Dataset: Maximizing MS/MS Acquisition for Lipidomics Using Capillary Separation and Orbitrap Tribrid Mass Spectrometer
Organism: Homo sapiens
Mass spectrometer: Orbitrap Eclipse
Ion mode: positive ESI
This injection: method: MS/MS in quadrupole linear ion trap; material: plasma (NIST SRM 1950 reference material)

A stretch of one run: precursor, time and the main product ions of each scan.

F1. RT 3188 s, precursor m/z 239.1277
221.0520 <74.6>
211.1320 <4.9>
196.9201 <4.1>
150.9500 <7.1>
149.0790 <8.3>
137.0970 <9.4>
133.0630 <7.1>
124.9900 <4.4>
123.1391 <11.3>
119.1050 <7.7>
109.0480 <8.0>
104.9980 <29.2>
102.1271 <100.0>
97.0810 <9.9>
95.0920 <15.0>
93.0500 <4.2>
91.0380 <54.3>
89.0680 <28.8>
86.9920 <4.5>
81.0530 <9.6>
72.9550 <30.4>
71.0611 <5.9>
69.0421 <7.2>
67.0280 <4.5>
60.0151 <4.7>
58.9410 <9.0>
57.0461 <26.0>

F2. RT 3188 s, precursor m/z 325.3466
307.2001 <57.5>
283.3320 <10.0>
283.0120 <27.3>
279.1140 <50.4>
265.1500 <33.0>
254.8931 <22.8>
251.1010 <11.8>
243.3031 <19.6>
233.0380 <15.3>
229.0101 <19.7>
223.0060 <21.9>
221.1091 <22.4>
207.2370 <14.2>
206.2170 <9.7>
201.0080 <12.5>
186.8440 <14.2>
174.2000 <13.9>
155.0520 <14.9>
149.8161 <13.7>
149.0070 <20.0>
137.0280 <24.1>
129.1520 <13.7>
121.0570 <43.2>
111.0030 <50.6>
105.0550 <10.3>
102.1090 <24.6>
97.0650 <58.3>
95.0620 <72.8>
91.0621 <12.7>
85.0920 <77.8>
83.0730 <42.5>
80.8790 <16.5>
70.9610 <44.4>
68.9031 <44.0>
58.9440 <31.3>
56.9440 <100.0>

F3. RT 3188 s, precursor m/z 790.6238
185.9550 <7.0>
185.1070 <27.8>
184.0210 <100.0>

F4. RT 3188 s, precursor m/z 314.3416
225.9750 <4.1>
225.1140 <67.5>
150.0410 <31.7>
148.9881 <44.3>
99.0571 <6.1>
92.0910 <52.9>
91.0561 <100.0>
81.0751 <33.5>
79.0540 <4.4>
56.9151 <6.8>

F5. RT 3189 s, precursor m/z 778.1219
718.1820 <24.1>
717.8361 <31.9>
608.0470 <37.6>
593.9261 <20.7>
580.8420 <53.7>
566.8440 <12.2>
554.7631 <22.3>
549.0770 <17.5>
544.8480 <52.4>
542.8790 <12.1>
539.7950 <11.2>
528.8490 <14.6>
527.9320 <14.0>
517.8690 <22.4>
517.1210 <13.8>
516.7220 <20.7>
515.9180 <18.9>
512.9690 <91.8>
512.6060 <11.4>
512.1020 <14.6>
511.7190 <13.2>
497.6920 <13.0>
485.7411 <35.4>
474.9380 <11.0>
470.8190 <26.3>
470.4450 <21.5>
444.9451 <14.5>
443.7361 <26.0>
428.9680 <35.7>
427.8980 <13.2>
427.0500 <12.5>
402.6701 <12.3>
387.1240 <25.5>
386.7240 <11.2>
384.9380 <24.0>
102.0980 <100.0>

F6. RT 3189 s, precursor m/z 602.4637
572.8120 <15.2>
539.2731 <22.6>
538.7440 <28.7>
531.1310 <20.9>
525.7170 <14.8>
511.8690 <34.1>
496.7991 <72.8>
494.9220 <16.3>
484.2430 <15.2>
483.7870 <30.7>
470.0920 <23.5>
469.5050 <44.8>
454.8170 <100.0>
441.8950 <15.3>
434.2131 <16.1>
428.2681 <21.0>
427.7961 <52.0>
412.9410 <43.4>
400.1081 <16.0>
399.7550 <60.6>
384.7390 <20.9>
364.2161 <17.2>
358.1360 <18.6>
354.7761 <14.8>
261.1850 <15.1>
249.1220 <19.3>
178.0520 <22.5>
161.1251 <17.0>
121.0860 <34.6>
102.9981 <20.8>
98.9751 <15.4>
95.0860 <26.5>
92.9220 <17.4>
88.0600 <40.6>
81.0310 <23.3>
66.9621 <14.8>

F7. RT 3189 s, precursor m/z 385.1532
369.2100 <5.4>
358.9450 <54.0>
328.1591 <7.1>
327.1500 <4.6>
300.9270 <31.2>
299.3470 <6.5>
298.9320 <17.4>
298.0221 <28.2>
297.0550 <19.0>
245.8990 <5.5>
240.9641 <56.2>
240.1320 <13.0>
239.0310 <26.0>
228.9661 <13.5>
228.0240 <4.8>
227.0570 <100.0>
226.0580 <37.0>
225.0020 <58.8>
223.0220 <51.9>
222.0940 <11.4>
221.1430 <26.3>
195.2281 <4.6>
169.0171 <6.6>
166.9261 <22.5>
151.1790 <9.5>
150.8600 <8.4>
149.9080 <4.6>
149.0180 <24.8>
102.1341 <8.4>
99.0151 <12.3>
92.9570 <6.7>
92.0031 <6.0>
91.0291 <25.1>
74.9561 <5.2>
74.0910 <6.8>
72.9521 <16.2>

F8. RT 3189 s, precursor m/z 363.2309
251.0240 <5.6>
148.9470 <32.9>
102.1220 <100.0>
56.9540 <16.5>

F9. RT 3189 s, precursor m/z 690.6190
672.5681 <5.8>
641.1561 <5.0>
626.7390 <6.5>
592.5940 <6.0>
571.4561 <7.5>
548.9431 <10.5>
530.6251 <4.8>
509.6821 <7.0>
507.0430 <6.1>
483.7130 <5.4>
465.3061 <4.4>
455.7390 <7.3>
453.9440 <4.2>
442.9260 <8.3>
438.9450 <4.4>
411.0410 <5.0>
409.9410 <5.0>
401.6851 <8.7>
370.3060 <8.2>
369.3250 <100.0>
356.9450 <4.3>
273.2650 <6.0>
269.9410 <4.5>
260.1880 <5.0>
237.1451 <6.5>
185.1431 <17.5>
184.0591 <29.7>
175.0411 <10.3>
162.9490 <5.6>
161.0670 <14.9>
151.1370 <5.7>
146.8421 <7.9>
135.0220 <14.4>
94.9820 <4.2>
88.0400 <5.5>
80.9880 <6.6>

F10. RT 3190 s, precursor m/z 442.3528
442.3481 <14.1>
425.2850 <8.8>
424.3031 <15.0>
356.7811 <11.1>
353.4370 <5.0>
353.0820 <20.8>
352.1830 <4.2>
235.1071 <5.0>
233.0631 <4.2>
218.1631 <5.8>
175.1841 <10.7>
159.0151 <5.2>
117.0630 <17.9>
102.1230 <45.7>
100.0070 <10.5>
99.0561 <63.8>
88.0250 <100.0>
60.0310 <8.9>
58.9410 <29.7>
56.9750 <5.4>

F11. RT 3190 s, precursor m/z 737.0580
585.7521 <5.6>
553.9741 <36.5>
526.8710 <9.2>
526.1860 <5.5>
512.3080 <4.2>
511.8680 <11.4>
488.8181 <4.0>
483.7220 <5.7>
469.8961 <5.3>
426.9310 <8.7>
399.7171 <12.2>
183.9840 <7.0>
102.0380 <100.0>
88.1040 <20.6>

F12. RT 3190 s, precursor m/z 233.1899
218.1660 <10.7>
217.0830 <23.1>
215.0120 <35.6>
204.9420 <24.0>
190.9881 <19.7>
189.9880 <10.5>
187.0801 <31.4>
179.0260 <10.4>
178.0170 <25.9>
177.1970 <49.9>
175.1060 <21.7>
173.0111 <22.7>
162.9330 <17.4>
160.9870 <10.5>
159.2030 <14.0>
154.0040 <9.8>
150.9910 <20.3>
149.0471 <29.8>
147.0900 <19.2>
144.9811 <11.6>
139.0590 <11.0>
135.0801 <42.5>
133.0250 <9.8>
131.0280 <12.4>
128.9311 <13.4>
121.0510 <42.5>
111.0461 <23.1>
108.9500 <15.8>
107.9200 <8.0>
107.0000 <24.8>
105.0900 <33.7>
96.9930 <12.4>
95.1221 <29.9>
69.0050 <32.9>
59.0361 <59.1>
56.9541 <100.0>

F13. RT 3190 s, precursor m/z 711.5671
693.9510 <4.2>
693.5270 <7.4>
570.9141 <54.4>
570.5430 <100.0>
516.7610 <7.4>
511.9440 <8.1>
510.8550 <7.9>
508.7860 <6.6>
487.1320 <6.7>
464.7480 <6.8>
424.4680 <6.8>
387.4390 <5.1>
377.3781 <4.6>
369.6641 <8.8>
343.0360 <6.1>
299.0720 <6.5>
248.9370 <5.7>
239.2820 <4.5>
191.9150 <5.3>
160.9761 <5.1>
121.0891 <18.1>
115.0460 <9.0>
111.1461 <9.5>
102.0650 <13.6>
97.1141 <8.1>
73.1041 <6.0>

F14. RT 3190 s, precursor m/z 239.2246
221.0670 <100.0>
211.0530 <7.8>
203.2071 <7.2>
165.0351 <10.4>
162.9650 <5.5>
161.0280 <7.0>
150.9460 <5.1>
149.1710 <7.0>
146.0590 <8.0>
137.1501 <10.2>
132.9740 <5.4>
126.8431 <8.4>
125.1241 <5.3>
123.1561 <9.7>
121.1420 <5.2>
119.0001 <5.4>
109.0441 <7.9>
107.0271 <4.6>
105.0190 <39.6>
98.9751 <4.8>
97.0630 <11.1>
91.0171 <69.2>
88.9530 <28.1>
85.0551 <4.5>
83.0380 <5.4>
80.9840 <5.0>
73.0120 <36.9>
70.9641 <4.5>
69.0420 <11.7>
58.9250 <15.0>
56.9510 <33.5>
55.0011 <8.5>

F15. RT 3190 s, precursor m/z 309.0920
122.9221 <23.9>
117.1160 <11.0>
58.9581 <100.0>
56.9251 <9.6>

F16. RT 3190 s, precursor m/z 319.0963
301.3120 <18.5>
300.9950 <4.2>
290.9930 <4.2>
283.2550 <4.2>
273.1100 <6.8>
271.2641 <6.7>
259.0781 <8.8>
254.9611 <7.3>
249.0010 <6.1>
244.8341 <4.7>
241.1200 <9.9>
224.9590 <19.7>
218.8201 <7.2>
208.8960 <16.1>
207.2411 <5.4>
201.1780 <6.6>
196.9720 <8.2>
188.9501 <6.1>
187.0360 <4.9>
151.1371 <6.8>
148.9250 <18.0>
145.0500 <5.1>
142.9990 <5.4>
137.1011 <4.1>
132.9490 <4.1>
122.0581 <5.5>
121.0121 <55.6>
113.0981 <11.0>
104.9311 <7.1>
98.9650 <100.0>
88.0060 <5.3>
82.9260 <6.5>
81.0820 <6.2>
78.9601 <5.4>
74.9681 <5.6>
56.0180 <4.1>

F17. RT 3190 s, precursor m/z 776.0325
716.0350 <81.2>
606.0010 <23.4>
591.8781 <14.5>
579.4330 <8.1>
579.0031 <43.5>
564.8270 <7.0>
563.8661 <9.2>
553.1570 <10.4>
552.8130 <23.3>
551.8270 <5.4>
542.9280 <56.3>
526.9951 <24.0>
521.8260 <7.5>
515.8650 <7.1>
515.5500 <11.1>
514.7910 <51.6>
510.8690 <100.0>
509.8350 <9.3>
499.8790 <5.8>
483.7520 <25.6>
479.7141 <5.6>
472.7321 <9.0>
468.9050 <60.6>
467.8621 <10.2>
466.9560 <6.5>
441.7671 <31.1>
427.2731 <10.3>
426.8810 <25.5>
425.6610 <6.1>
400.8911 <10.2>
399.9180 <11.4>
384.7520 <54.0>
356.8141 <18.5>
316.3300 <5.4>
184.1010 <9.1>
102.1260 <26.0>

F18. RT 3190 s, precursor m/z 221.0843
209.0011 <6.6>
148.9420 <100.0>
93.1240 <10.0>
91.0220 <17.8>
74.9400 <6.6>
72.9461 <18.5>

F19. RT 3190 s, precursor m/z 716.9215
615.2211 <8.6>
607.0851 <25.4>
592.8740 <15.5>
579.9260 <42.6>
579.0090 <16.4>
565.0620 <11.3>
564.7120 <8.9>
563.7570 <9.9>
551.0341 <7.9>
543.9750 <20.0>
537.8260 <28.0>
524.8461 <13.4>
522.8890 <37.3>
521.6390 <10.4>
517.0800 <15.1>
515.9050 <8.4>
511.9850 <100.0>
511.1280 <10.0>
510.0840 <8.8>
509.0771 <9.4>
502.0120 <9.3>
496.9861 <21.5>
494.7560 <22.8>
485.0240 <32.0>
484.4961 <10.7>
483.8440 <30.6>
470.0511 <19.1>
469.6541 <18.7>
468.7431 <15.0>
466.9611 <16.4>
427.8950 <56.7>
426.7680 <11.1>
400.9221 <8.6>
398.7350 <8.2>
384.7960 <20.8>
383.6860 <8.1>

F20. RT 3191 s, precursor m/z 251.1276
233.1110 <8.6>
152.9540 <7.1>
149.0040 <24.2>
120.0960 <8.0>
99.0041 <23.4>
95.1050 <11.6>
58.9671 <100.0>
56.9910 <13.9>

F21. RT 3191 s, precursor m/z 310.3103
293.1431 <8.9>
273.8421 <6.3>
265.0700 <12.8>
264.1960 <8.7>
247.0450 <5.9>
225.9920 <5.9>
191.1200 <5.8>
181.0621 <5.4>
149.0580 <10.3>
136.9280 <4.5>
135.1211 <4.1>
128.0861 <7.6>
125.0441 <4.3>
124.1220 <8.1>
123.0351 <10.4>
120.9800 <5.5>
101.0281 <100.0>
99.9920 <6.6>
97.0610 <24.6>
95.0690 <19.3>
87.0801 <5.9>
85.0611 <7.3>
83.0650 <22.7>
81.0341 <9.9>
72.9860 <4.1>
70.8950 <4.9>
69.0570 <20.6>
59.9810 <16.3>
58.9361 <69.4>
56.9630 <24.6>

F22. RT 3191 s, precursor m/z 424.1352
408.3101 <5.0>
407.3610 <8.4>
395.4000 <5.7>
381.7920 <8.5>
378.0321 <5.9>
364.3210 <4.7>
362.8850 <6.8>
354.9550 <5.2>
354.2270 <6.3>
353.8411 <32.3>
353.4100 <22.3>
352.1880 <6.1>
300.2471 <13.3>
297.8340 <6.4>
253.1481 <6.6>
239.2120 <7.5>
238.8990 <5.8>
212.8790 <4.1>
198.1320 <5.8>
190.1561 <5.6>
184.1360 <4.0>
141.8330 <6.3>
132.9520 <9.8>
121.0340 <4.1>
114.9890 <4.3>
102.1340 <17.2>
101.0531 <11.3>
98.9580 <100.0>
89.0280 <14.4>
88.0700 <15.2>
85.0880 <9.5>
70.9821 <5.0>
56.9890 <14.0>

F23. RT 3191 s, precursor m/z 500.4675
483.9420 <5.2>
483.2670 <5.9>
450.9880 <9.9>
446.0440 <8.1>
429.1901 <4.9>
390.9731 <4.8>
381.1711 <6.8>
372.2111 <7.4>
357.8071 <4.1>
325.7160 <6.7>
116.8971 <5.7>
102.1330 <27.4>
95.0570 <4.8>
82.9360 <4.6>
74.9411 <11.5>
74.0581 <100.0>
59.0801 <4.8>

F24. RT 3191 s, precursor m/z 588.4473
570.8881 <9.8>
570.3290 <12.9>
553.5591 <4.3>
546.0710 <4.2>
512.1270 <4.5>
510.2500 <6.0>
485.5721 <4.4>
483.0180 <7.8>
472.6750 <4.4>
454.3651 <4.7>
445.8820 <11.2>
436.1811 <4.6>
413.7570 <6.2>
410.9030 <5.5>
356.7040 <4.6>
333.0600 <4.1>
314.1930 <7.7>
299.2350 <9.7>
284.7931 <6.8>
244.9710 <6.3>
209.9030 <4.8>
175.1721 <6.6>
145.0620 <6.5>
102.0950 <21.8>
95.0561 <5.4>
88.1210 <100.0>

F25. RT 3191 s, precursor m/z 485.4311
467.2100 <5.1>
447.1270 <4.0>
441.1601 <4.9>
429.6920 <6.8>
429.1460 <13.7>
424.3220 <4.2>
402.2910 <9.3>
401.1430 <5.3>
389.7990 <5.1>
385.1671 <5.6>
384.8140 <5.2>
375.8391 <4.2>
373.8701 <24.9>
373.1441 <5.9>
358.7940 <4.6>
358.1670 <6.8>
357.7360 <17.6>
357.2640 <11.2>
345.9110 <4.0>
324.2711 <4.6>
317.1860 <6.2>
284.2290 <10.0>
202.1890 <11.8>
175.2201 <5.2>
145.1430 <4.1>
141.9750 <4.0>
117.0510 <4.1>
102.0880 <100.0>
88.9440 <7.4>
87.9641 <8.4>
58.9470 <48.8>

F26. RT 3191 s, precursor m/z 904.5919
842.6140 <4.5>
810.2991 <5.0>
759.4110 <5.8>
722.2650 <4.1>
662.8760 <4.1>
627.7540 <17.0>
627.3320 <12.2>
606.5601 <9.5>
605.5920 <100.0>
604.7230 <13.2>
603.6630 <31.6>
603.3370 <7.0>
602.7550 <6.0>
592.8130 <5.4>
560.1160 <9.4>
468.0930 <7.7>
328.9711 <5.8>
305.8400 <7.1>
267.1540 <8.5>
265.1611 <14.1>
242.0720 <6.1>
227.2430 <5.0>
185.1440 <5.6>
184.0710 <24.2>
135.0991 <4.2>
123.0230 <5.3>
110.9900 <7.3>
108.9921 <12.0>
97.1220 <8.3>
86.0120 <12.5>
81.0610 <8.8>

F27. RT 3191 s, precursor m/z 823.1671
787.6100 <10.5>
763.1220 <11.1>
723.4480 <13.1>
673.0391 <27.7>
663.0570 <9.2>
625.0720 <19.5>
621.7510 <17.1>
617.8030 <9.9>
587.2231 <10.0>
583.8040 <12.4>
582.8130 <12.0>
556.7980 <17.4>
552.2600 <35.3>
551.9360 <100.0>
551.2190 <9.2>
549.3221 <21.7>
538.7260 <20.3>
537.2421 <15.6>
524.9020 <34.0>
523.4841 <12.1>
517.2300 <17.6>
509.7771 <28.8>
483.0530 <13.6>
465.0410 <14.7>
442.7360 <10.9>
440.7680 <14.8>
429.0211 <28.9>
425.9960 <10.2>
425.4810 <10.9>
388.0780 <11.4>
185.1050 <17.2>
183.8501 <17.2>
121.1100 <23.8>
88.0730 <53.0>
83.1050 <11.3>
71.0610 <10.9>

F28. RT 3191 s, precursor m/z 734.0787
705.9300 <11.0>
663.0851 <10.9>
658.2310 <17.9>
616.7890 <11.5>
591.8901 <18.4>
564.6330 <11.9>
550.6950 <23.5>
549.8750 <49.7>
542.8660 <46.9>
525.9180 <13.6>
524.1420 <14.3>
522.7620 <49.1>
514.8770 <17.1>
510.7801 <36.1>
507.8720 <30.1>
482.1220 <19.3>
469.0670 <19.1>
466.1630 <15.8>
455.8390 <12.0>
450.8650 <21.9>
438.9841 <27.4>
436.8010 <13.4>
435.9950 <13.0>
430.9960 <11.0>
426.7650 <17.0>
423.8100 <38.8>
401.0230 <17.2>
384.7191 <42.6>
298.0670 <18.7>
184.1860 <100.0>
170.0730 <12.7>
117.9731 <10.9>
103.0140 <12.9>
100.0841 <11.0>
88.0900 <51.5>
74.0420 <34.4>

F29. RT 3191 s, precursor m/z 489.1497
471.1891 <17.3>
449.1700 <8.9>
446.1511 <14.0>
444.0930 <8.6>
429.0961 <21.7>
425.0900 <8.9>
419.4310 <16.7>
419.0230 <65.1>
411.4480 <53.4>
411.0390 <44.8>
400.8360 <16.0>
393.0221 <10.7>
385.0010 <7.3>
380.7610 <8.0>
377.1620 <12.7>
376.0120 <6.8>
371.2470 <6.4>
367.7381 <12.6>
358.2251 <8.2>
343.2260 <7.1>
333.9030 <17.0>
300.0780 <11.4>
246.9470 <12.0>
240.9920 <10.1>
194.8520 <9.9>
185.1060 <7.0>
148.9111 <10.2>
140.9980 <8.1>
127.1150 <6.7>
123.0060 <86.2>
105.0381 <100.0>
103.0830 <10.7>
102.0840 <24.4>
91.0460 <14.7>
74.0651 <13.2>
72.8930 <6.6>

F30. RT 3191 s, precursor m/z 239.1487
223.1640 <32.0>
222.8080 <18.3>
213.1010 <20.3>
199.1420 <11.8>
196.8740 <9.4>
194.8760 <8.2>
187.0681 <9.8>
185.1050 <44.9>
181.0731 <16.4>
167.1101 <14.2>
158.9730 <11.5>
157.0090 <33.4>
139.0810 <9.3>
135.1091 <21.9>
125.1340 <10.2>
120.9830 <25.6>
111.0320 <21.9>
108.9650 <34.0>
107.1240 <32.9>
102.0960 <88.5>
100.0741 <22.0>
99.0681 <11.8>
97.0990 <38.9>
95.1030 <34.3>
93.0800 <18.3>
91.0820 <12.0>
84.9290 <28.0>
83.9160 <9.6>
83.0500 <61.7>
81.0550 <34.1>
75.0330 <16.9>
73.0120 <13.6>
69.0861 <66.3>
66.9330 <9.9>
56.9650 <100.0>
54.9760 <77.2>
